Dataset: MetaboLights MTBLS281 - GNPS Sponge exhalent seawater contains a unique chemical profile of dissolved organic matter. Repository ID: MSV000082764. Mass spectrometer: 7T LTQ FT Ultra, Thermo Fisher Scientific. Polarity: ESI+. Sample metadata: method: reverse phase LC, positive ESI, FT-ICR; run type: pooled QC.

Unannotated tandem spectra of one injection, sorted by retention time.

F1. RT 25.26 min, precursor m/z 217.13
- Major, above 15% of base peak: 80.9059; 157.9654; 158.8569; 162.1249; 170.9043; 173.1743; 174.1876; 175.0973; 176.0244; 187.0656; 189.1707; 190.0958; 199.2300; 200.2376; 202.0081
- Minor, below 15%: 108.0652; 109.9494; 126.0402; 137.8344; 143.1587; 145.1457; 154.1202; 156.1673; 160.9817; 163.0819; 172.0962; 181.0080; 188.1857

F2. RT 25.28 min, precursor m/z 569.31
- Major, above 15% of base peak: 569.3113
- Minor, below 15%: 338.1750; 385.1877; 394.1671; 398.8756; 411.2546; 414.1571; 443.4744; 446.2904; 449.3068; 453.2187; 455.1628; 456.0777; 481.2105; 507.3266; 508.1608; 513.0983; 523.1815; 524.1483; 525.1351; 526.2150; 527.1860; 533.4485; 534.3980; 539.4180; 542.4186; 551.2764; 552.4303

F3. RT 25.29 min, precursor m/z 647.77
- Major, above 15% of base peak: 303.7775; 328.3036; 373.8204; 398.0107; 415.2109; 455.4051; 477.0515; 489.3981; 497.2145; 549.0740; 565.4797; 583.4697; 585.5007; 589.1939; 601.5697; 603.3625; 609.1588; 612.4199; 618.7454; 619.2880; 629.2167; 630.0598
- Minor, below 15%: 411.2604; 450.6794; 472.2299; 509.6125; 532.0305; 616.2950

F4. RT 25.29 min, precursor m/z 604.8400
- Major, above 15% of base peak: 230.0550; 328.9814; 335.2403; 375.1136; 471.9227; 477.1817; 505.1401; 529.3135; 536.9684; 540.4952; 543.4689; 545.2767; 546.4445; 557.9564; 559.6487; 560.2778; 561.1384; 577.1342; 586.0813; 587.3038
- Minor, below 15%: 206.9808; 221.1329; 316.2701; 377.3073; 392.3089; 506.2153; 523.0220; 569.4068

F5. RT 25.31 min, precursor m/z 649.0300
- Major, above 15% of base peak: 367.2224; 467.4326; 523.2892; 544.4468; 548.3239; 589.7783; 604.6989; 607.1772; 621.1924; 630.2494; 631.2471
- Minor, below 15%: 208.1624; 355.2000; 375.8051; 394.2986; 397.4794; 466.4496; 481.3081; 490.0582; 491.4099; 517.9459; 542.6004; 585.9621; 588.2481; 602.3365; 603.4279; 605.5889; 619.2538

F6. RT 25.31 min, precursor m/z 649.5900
- Major, above 15% of base peak: 315.0407; 358.1605; 410.2116; 425.2989; 443.3045; 476.7893; 487.2832; 521.2293; 532.1472; 535.1367; 537.3592; 548.3376; 563.4489; 581.1667; 587.0439; 588.5636; 603.2680; 604.3240; 605.3250; 606.2932; 631.3458; 632.2321
- Minor, below 15%: 354.2115; 463.1136; 491.4460; 515.2229; 589.4503; 602.7654

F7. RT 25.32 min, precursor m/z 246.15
- Major, above 15% of base peak: 187.1358; 188.1698; 190.1325; 201.0924; 202.1649; 203.0657; 204.0882; 205.1284; 215.0378; 218.0962; 228.1902; 229.1619
- Minor, below 15%: 117.9730; 132.0247; 136.1203; 160.0049; 161.1665; 171.0292; 174.1254; 175.1329; 175.9370; 186.0784; 189.1466; 200.1307; 212.1737; 213.2480; 216.0945; 217.1724

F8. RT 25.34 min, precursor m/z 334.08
- Major, above 15% of base peak: 272.1764; 274.1965; 275.0581; 287.2073; 288.1374; 289.0761; 290.1773; 291.0208; 304.0935; 306.0826; 315.1820; 316.1437; 317.1798
- Minor, below 15%: 188.0083; 208.1762; 209.1522; 286.1543; 300.8763; 305.0765; 318.1009; 319.3589

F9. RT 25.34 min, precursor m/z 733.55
- Major, above 15% of base peak: 291.2487; 322.9289; 342.9817; 344.9980; 356.1966; 369.2922; 371.0838; 382.1997; 434.2823; 460.2471; 489.3309; 490.2606; 511.0941; 527.3201; 533.3298; 550.2051; 551.3279; 599.4249; 616.6730; 653.2617; 673.5549; 687.1359; 689.1301; 689.6683; 697.5947; 705.2523; 715.5164; 716.1753

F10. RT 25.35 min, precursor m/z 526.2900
- Major, above 15% of base peak: 341.9523; 361.2989; 380.3970; 412.7185; 435.3821; 453.2399; 456.3968; 460.3334; 466.2230; 467.2213; 480.3560; 481.1661; 483.4131; 489.5244; 497.0831; 499.3914; 508.3363; 509.2614; 516.8749
- Minor, below 15%: 288.2406; 289.1146; 338.0561; 345.3843; 374.2369; 463.5380; 482.0905; 491.4536; 496.2894

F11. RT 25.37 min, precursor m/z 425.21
- Major, above 15% of base peak: 365.1717; 366.1993; 397.3494; 406.2376; 407.1964
- Minor, below 15%: 235.2050; 259.2248; 273.1778; 279.1157; 281.2562; 284.2488; 310.1397; 312.2018; 324.9950; 329.1507; 338.1415; 339.1416; 351.3762; 364.2287; 379.1242; 380.3921; 381.2690; 382.1838; 383.0593; 393.9605; 396.0994; 408.1030; 409.4110

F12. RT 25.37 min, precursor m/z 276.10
- Major, above 15% of base peak: 217.0926; 230.1927; 248.1035; 258.1125
- Minor, below 15%: 174.0327; 176.0223; 188.0564; 190.1759; 192.0385; 194.0876; 202.0408; 202.9731; 206.1382; 212.1926; 216.2430; 218.1499; 220.0759; 231.0325; 232.0845; 233.2392; 234.2714; 235.0880; 240.1536; 244.0893; 247.2073; 256.2292; 257.1339; 259.0319

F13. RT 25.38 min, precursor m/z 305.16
- Major, above 15% of base peak: 262.1152; 286.2438; 287.2738; 288.0863; 305.1631
- Minor, below 15%: 152.1709; 179.0149; 190.1652; 205.1167; 206.1740; 217.0358; 221.1521; 233.1475; 236.2020; 245.1658; 246.0811; 258.2176; 259.1344; 260.1740; 261.1728; 263.0588; 268.2691; 269.2786; 273.0742; 276.1830; 277.1700; 278.1987; 289.0519

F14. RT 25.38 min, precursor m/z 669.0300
- Major, above 15% of base peak: 237.1193; 321.3904; 347.0362; 371.2525; 381.1024; 401.4480; 496.9229; 505.7878; 509.1954; 525.4058; 541.1918; 542.4158; 549.2869; 551.2263; 583.5121; 589.1129; 597.5573; 612.0150; 615.1471; 616.2932; 622.1594; 623.9062; 624.4387; 625.1791; 628.1808; 650.3140; 651.1861; 652.3618

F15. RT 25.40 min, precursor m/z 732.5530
- Major, above 15% of base peak: 298.0822; 327.9081; 344.1163; 346.2826; 386.1941; 392.0416; 398.1542; 404.3383; 422.4396; 449.1175; 470.2759; 476.2043; 498.4000; 501.3398; 561.2942; 569.2050; 571.6436; 595.9543; 603.9614; 613.9493; 630.2510; 665.0518; 669.4517; 673.8901; 688.3167; 690.2986; 694.1146; 714.8709

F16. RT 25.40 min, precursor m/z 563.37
- Major, above 15% of base peak: 304.1413; 307.1719; 313.2322; 358.9720; 364.3172; 387.1848; 388.3373; 389.3005; 390.9880; 413.2161; 417.2311; 473.5088; 501.3089; 503.2729; 505.4684; 506.3159; 516.3627; 517.1734; 519.2319; 520.3473; 527.4847; 534.9163; 535.4177; 536.2015; 545.2816; 549.4123
- Minor, below 15%: 268.2130; 555.0983

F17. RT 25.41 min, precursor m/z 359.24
- Major, above 15% of base peak: 241.9889; 258.1299; 272.3113; 274.3066; 284.3090; 298.1495; 299.2408; 300.2095; 314.2416; 315.0720; 316.3156; 331.1187; 340.1346; 341.0831; 342.1502; 343.2434
- Minor, below 15%: 202.2061; 231.2100; 232.1038; 269.1836; 291.0203; 296.1215; 301.1956; 302.1831; 303.3237; 313.2049; 323.2587; 327.2973

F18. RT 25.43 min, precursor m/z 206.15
- Major, above 15% of base peak: 136.0151; 150.0804; 162.1415; 164.0611; 177.9633; 188.1793
- Minor, below 15%: 110.9680; 119.0934; 120.9012; 131.1259; 146.9800; 148.1334; 161.0343; 163.0413; 165.0655; 174.1304; 175.0685; 177.0441; 189.1351; 191.1509

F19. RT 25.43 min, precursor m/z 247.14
- Major, above 15% of base peak: 219.0622; 229.1054
- Minor, below 15%: 123.9150; 160.1799; 162.0777; 173.1687; 185.1035; 186.9687; 188.0489; 193.0204; 197.2269; 201.1134; 202.1667; 203.2100; 204.1055; 205.1626; 206.2104; 217.2391; 218.2300; 228.2061; 230.2554; 232.1435; 233.2023

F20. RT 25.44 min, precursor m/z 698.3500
- Major, above 15% of base peak: 204.9744; 324.9859; 337.8551; 353.3534; 377.2357; 400.0895; 467.3207; 492.3854; 513.3015; 566.3096; 616.9864; 640.0722; 651.8903; 653.7474; 654.6025; 655.3816; 662.4241; 679.8752; 680.4365; 683.3616
- Minor, below 15%: 262.1624; 358.0308; 360.0291; 507.7349; 510.2440; 551.2024; 570.2073; 631.6162

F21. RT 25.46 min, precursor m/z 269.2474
- Major, above 15% of base peak: 219.0919; 237.1137; 251.1401
- Minor, below 15%: 142.9871; 157.0214; 171.1614; 185.2254; 213.0652; 223.2026; 225.1439; 226.1926; 227.1110; 241.1149; 252.0641; 254.2135

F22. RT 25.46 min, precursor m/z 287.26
- Major, above 15% of base peak: 174.0249; 186.1503; 190.0386; 200.1201; 218.2591; 227.2143; 228.2638; 230.1991; 231.1696; 241.0679; 242.2773; 243.1059; 244.1374; 245.0429; 246.0806; 251.1471; 259.1824; 260.1315; 269.0060; 270.1998
- Minor, below 15%: 127.9335; 160.1366; 175.1383; 181.1809; 215.1882; 219.0573; 234.1775; 256.0133

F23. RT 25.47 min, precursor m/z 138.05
- Major, above 15% of base peak: 95.8567; 96.9824; 109.8615
- Minor, below 15%: 69.0438; 84.0289; 107.9167; 111.0436

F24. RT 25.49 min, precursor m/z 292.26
- Major, above 15% of base peak: 219.1389; 274.1930; 275.0636
- Minor, below 15%: 174.0115; 180.0814; 182.1570; 202.2059; 205.1305; 208.0761; 212.9973; 215.0442; 222.1519; 232.1146; 233.0163; 234.2280; 236.1653; 246.0822; 247.1867; 248.1361; 250.1516; 251.1483; 264.1857; 265.2282; 277.1884

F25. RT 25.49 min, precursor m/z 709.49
- Major, above 15% of base peak: 264.0700; 308.2271; 372.9503; 405.0556; 412.1514; 413.1621; 416.0825; 433.4041; 464.2722; 520.1257; 537.6385; 542.5231; 547.1536; 549.9250; 563.0939; 578.4041; 580.1655; 580.9464; 589.1783; 599.4308; 601.2300; 607.4165; 636.8320; 641.0515; 666.3600; 672.7651; 691.3456; 699.8130

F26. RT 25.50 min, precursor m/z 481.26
- Major, above 15% of base peak: 320.0773; 331.1578; 422.0757; 427.4266; 436.2802; 437.1307; 438.2040; 445.3715; 452.2198; 462.2959; 463.3045; 464.1887
- Minor, below 15%: 335.2256; 342.3340; 372.2514; 399.2133; 400.4811; 406.6970; 408.2829; 409.3101; 419.3198; 420.2059; 421.0049; 423.0105; 424.2074; 434.2444; 435.2755; 451.1854

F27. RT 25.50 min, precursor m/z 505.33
- Major, above 15% of base peak: 301.3211; 433.4241; 445.2947; 461.1993; 477.2074; 487.1278; 488.0841
- Minor, below 15%: 231.2208; 255.0145; 268.8733; 314.2436; 325.0830; 329.0455; 332.2207; 345.1791; 360.0119; 361.2382; 372.2189; 375.9980; 385.1191; 392.0642; 405.0991; 429.1458; 437.2719; 444.0770; 459.1918; 462.2667; 464.0286

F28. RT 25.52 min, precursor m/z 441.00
- Major, above 15% of base peak: 328.0637; 394.3782; 396.1832; 397.1410; 422.2263; 423.2260; 424.1471
- Minor, below 15%: 215.0437; 251.0003; 281.2412; 329.1723; 330.2843; 342.4079; 344.1540; 350.1751; 369.1840; 379.1729; 380.3156; 381.1046; 382.0822; 384.2038; 395.2342; 398.1116; 399.2853; 405.2132; 412.4516; 413.1938; 414.1064

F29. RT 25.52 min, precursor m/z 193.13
- Major, above 15% of base peak: 125.0421; 135.0309; 137.0705; 148.1317; 149.1175; 150.0930; 151.0197; 152.1007; 163.0915; 165.1731; 175.1591; 176.1072; 177.8938
- Minor, below 15%: 84.9589; 97.9612; 105.0829; 121.1150; 122.9578; 133.1253; 134.0218; 136.0467; 138.0365; 153.0464; 158.0869; 160.8401

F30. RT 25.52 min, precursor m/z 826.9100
- Major, above 15% of base peak: 263.3199; 375.2251; 380.0122; 420.0728; 440.0854; 451.4902; 473.8051; 491.2426; 517.1813; 543.2665; 553.5675; 563.4653; 573.1118; 652.1956; 698.2285; 724.3325; 747.0986; 747.7419; 751.2998; 754.8089; 758.4683; 783.7261; 798.2371; 799.4694; 808.2771
- Minor, below 15%: 385.7569; 459.3390; 622.4053

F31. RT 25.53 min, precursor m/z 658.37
- Major, above 15% of base peak: 435.2697; 463.5125; 469.3762; 483.3551; 499.3191; 613.3914; 622.4653; 631.3051; 640.1253; 641.2391
- Minor, below 15%: 296.1628; 313.2186; 360.0937; 442.4224; 446.3160; 497.3796; 501.5498; 546.8259; 557.3110; 564.3285; 574.5755; 576.3151; 590.5231; 595.4247; 596.2894; 599.2722; 615.5181; 629.5409

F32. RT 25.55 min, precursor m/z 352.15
- Major, above 15% of base peak: 293.1385; 306.1403; 307.1650; 310.1424; 333.2735; 334.1332; 335.0959
- Minor, below 15%: 224.0600; 232.9648; 240.0161; 251.0229; 256.1678; 268.9886; 275.1590; 279.1881; 280.3501; 281.0493; 282.2396; 292.2077; 298.0931; 308.0361; 309.2695; 316.1996; 320.1058; 321.1411; 323.2154; 324.1570; 325.1815

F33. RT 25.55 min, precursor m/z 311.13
- Major, above 15% of base peak: 142.8265; 265.0923; 293.1006; 294.1726
- Minor, below 15%: 168.1857; 195.0336; 213.0225; 227.1581; 228.0624; 229.2660; 237.1947; 240.0534; 249.3144; 250.9661; 252.0830; 253.1450; 266.1159; 267.1340; 268.2047; 270.1258; 283.1340; 292.2235

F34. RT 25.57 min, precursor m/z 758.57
- Major, above 15% of base peak: 365.0685; 370.2327; 379.0327; 393.4040; 399.4458; 411.0995; 432.3985; 444.4220; 445.3404; 470.0603; 481.2262; 527.2668; 540.3380; 543.1621; 608.5978; 641.3632; 659.5114; 665.3403; 673.5554; 681.6414; 692.5615; 696.6780; 700.4486; 702.3481; 715.1585; 730.3891; 740.2273; 742.0135

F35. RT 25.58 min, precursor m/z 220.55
- Major, above 15% of base peak: 161.1199; 162.1685; 176.0780; 177.2005; 178.0346; 179.2108; 189.0185; 192.1007; 202.0859; 203.1357; 204.2141; 205.0063
- Minor, below 15%: 123.0991; 135.1556; 136.0844; 137.1777; 137.9729; 146.0238; 150.0086; 150.9921; 159.1111; 164.1703; 164.9653; 174.1836; 175.1419; 190.1463; 193.1556; 206.1215

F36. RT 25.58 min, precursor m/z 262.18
- Major, above 15% of base peak: 220.1568; 244.1359; 245.2184
- Minor, below 15%: 147.0826; 161.0354; 162.0974; 174.0228; 176.0554; 177.1560; 188.1879; 189.0792; 190.1212; 191.1037; 202.0772; 203.1389; 205.0321; 206.1894; 216.0457; 217.1895; 218.0484; 219.2474; 221.1673; 230.1958; 231.2865; 232.2723; 233.0083; 234.1336; 235.0801

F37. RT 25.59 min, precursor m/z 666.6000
- Major, above 15% of base peak: 313.2595; 331.0737; 361.1680; 375.1270; 399.2658; 400.2536; 451.4607; 475.4681; 504.3156; 531.6533; 539.3564; 583.4470; 586.2284; 599.0728; 602.4118; 608.1630; 611.2369; 620.2340; 621.3431; 622.1058; 622.9510; 623.4648; 624.2302; 639.2584; 648.1224; 648.9538; 649.4802; 657.8102

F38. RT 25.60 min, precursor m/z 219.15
- Major, above 15% of base peak: 177.1584; 189.1724; 191.1073; 201.0492; 203.1225
- Minor, below 15%: 108.0852; 109.9991; 124.8873; 126.0739; 135.0797; 135.9748; 136.9190; 160.0155; 161.1882; 162.0857; 163.1277; 173.1828; 173.9884; 175.1316; 176.0481; 177.9453; 192.1295; 202.0827; 204.0604

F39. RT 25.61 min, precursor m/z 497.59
- Major, above 15% of base peak: 429.0901; 437.1986; 451.2527; 453.1369; 454.2359; 479.2383; 480.2670
- Minor, below 15%: 190.8634; 259.1768; 264.3268; 270.9510; 285.2169; 291.3051; 353.2566; 370.3941; 371.2310; 375.3810; 381.8000; 410.0176; 411.1057; 425.1520; 426.4566; 438.2042; 439.2256; 452.1893; 461.1035; 462.1119; 481.3345

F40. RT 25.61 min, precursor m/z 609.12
- Major, above 15% of base peak: 260.2397; 361.4158; 393.2394; 405.4532; 412.4163; 423.1417; 470.1532; 475.1553; 476.2993; 489.1727; 525.1719; 526.3955; 545.5171; 551.2693; 563.2817; 564.4265; 565.0945; 566.2938; 576.3882; 590.1168; 591.0060; 591.6273
- Minor, below 15%: 363.1361; 481.4844; 490.1883; 537.3505; 579.3190; 592.3422

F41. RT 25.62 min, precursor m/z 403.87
- Major, above 15% of base peak: 343.1183; 345.0736; 359.1813; 359.9763; 375.3365; 376.2745; 385.1272; 386.2099; 387.1234
- Minor, below 15%: 233.1478; 234.1918; 235.1570; 260.3211; 287.2003; 313.9348; 321.0111; 324.3037; 332.3218; 344.2083; 346.4295; 353.0671; 357.2473; 358.1497; 358.6526; 367.0548; 371.2567; 373.3624; 395.3032

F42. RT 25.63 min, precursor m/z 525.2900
- Major, above 15% of base peak: 380.3910; 461.5147; 463.3820; 464.9287; 469.1783; 479.1881; 481.0952; 482.3278; 489.0922; 497.2174; 506.6567; 507.3676; 508.1465
- Minor, below 15%: 206.0916; 304.1667; 314.1973; 317.0756; 339.1957; 363.2096; 368.9266; 386.4426; 400.3077; 419.3605; 448.0158; 457.4802; 484.2997; 489.9195; 493.4062

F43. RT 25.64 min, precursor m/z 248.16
- Major, above 15% of base peak: 202.0618; 203.0234; 205.0646; 206.2076; 220.1130; 230.1012; 231.2306
- Minor, below 15%: 133.9680; 150.0817; 154.0323; 160.0745; 160.9194; 162.1857; 167.2001; 174.0597; 175.1447; 176.0786; 178.1311; 187.9889; 189.9946; 192.1097; 204.2465; 207.1076; 217.1868; 218.2039; 219.2698; 229.0562; 233.0722

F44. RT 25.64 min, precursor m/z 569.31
- Major, above 15% of base peak: 302.1215; 311.2680; 371.2017; 409.0823; 437.2780; 481.3357; 524.0386; 525.3126; 527.3922; 541.5146; 550.5772; 551.1960; 552.2805
- Minor, below 15%: 212.8484; 315.9274; 356.4395; 359.1688; 394.3413; 453.4837; 465.1580; 469.0911; 480.1534; 484.3155; 508.3870; 509.3083; 523.2460; 526.3963; 550.0493

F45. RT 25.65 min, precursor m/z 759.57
- Major, above 15% of base peak: 349.2354; 384.3131; 441.3998; 476.1317; 525.5573; 538.3148; 549.0599; 639.4122; 697.2098; 714.0987; 715.6924; 741.3351
- Minor, below 15%: 267.1985; 304.9908; 367.2211; 383.2562; 389.0713; 414.2026; 415.5100; 506.4016; 508.2276; 526.2654; 534.6606; 613.4973; 690.6757; 699.0345; 701.6101; 742.1613

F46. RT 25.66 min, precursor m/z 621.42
- Major, above 15% of base peak: 331.3734; 449.1567; 533.5272; 576.5470; 577.1530; 589.3240; 593.3084; 603.1066; 604.3060
- Minor, below 15%: 312.9831; 332.9027; 343.2880; 383.1366; 418.6858; 419.3819; 431.3649; 505.2958; 517.4335; 547.6390; 548.5751; 552.5287; 561.0204; 562.9605; 563.6602; 565.7783; 585.3264; 590.2593; 605.3254

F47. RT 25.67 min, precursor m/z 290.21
- Major, above 15% of base peak: 216.0285; 230.2935; 244.1021; 246.0798; 247.0500; 262.1823; 272.1328; 273.0440
- Minor, below 15%: 160.0032; 162.1090; 164.1595; 202.7976; 204.9448; 206.2208; 217.1345; 218.0856; 218.9885; 228.0684; 229.1627; 231.0450; 232.0969; 234.0653; 245.0843; 249.1249; 254.2688; 255.2420; 260.1320; 275.2853

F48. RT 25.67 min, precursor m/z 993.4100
- Major, above 15% of base peak: 402.2631; 635.9741; 653.6606; 659.0061; 683.8053; 856.2607; 893.0854; 906.6269; 946.8584; 948.7112; 956.4724; 974.7601

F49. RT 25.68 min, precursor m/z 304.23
- Major, above 15% of base peak: 245.1046; 258.2417; 260.1897; 276.0933; 286.0767; 287.0183
- Minor, below 15%: 179.0897; 188.0517; 191.0274; 202.1174; 216.1480; 218.1669; 220.0711; 230.1115; 232.1839; 232.9625; 234.1921; 240.1310; 244.1863; 259.2328; 261.2950; 268.1920; 269.0186; 272.2791; 275.0481; 277.1914; 283.1775; 288.2002

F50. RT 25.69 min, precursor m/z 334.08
- Major, above 15% of base peak: 275.1581; 288.0204; 289.1548; 290.2170; 302.0525; 305.1497; 306.1657; 315.1011; 316.1003; 317.0588
- Minor, below 15%: 262.0362; 263.0308; 272.1527; 274.1148; 278.2885; 287.2339; 291.9856; 301.2326

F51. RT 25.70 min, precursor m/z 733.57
- Major, above 15% of base peak: 255.9362; 355.3580; 387.3024; 399.0902; 408.6538; 445.0538; 478.0613; 478.5735; 516.3055; 549.3936; 592.3513; 605.4435; 613.4116; 620.7765; 631.3901; 642.0798; 673.1878; 689.2508; 701.6765; 715.2834; 717.4120
- Minor, below 15%: 339.1424; 364.3892; 407.2546; 558.3495; 579.4074; 649.3166; 705.2396
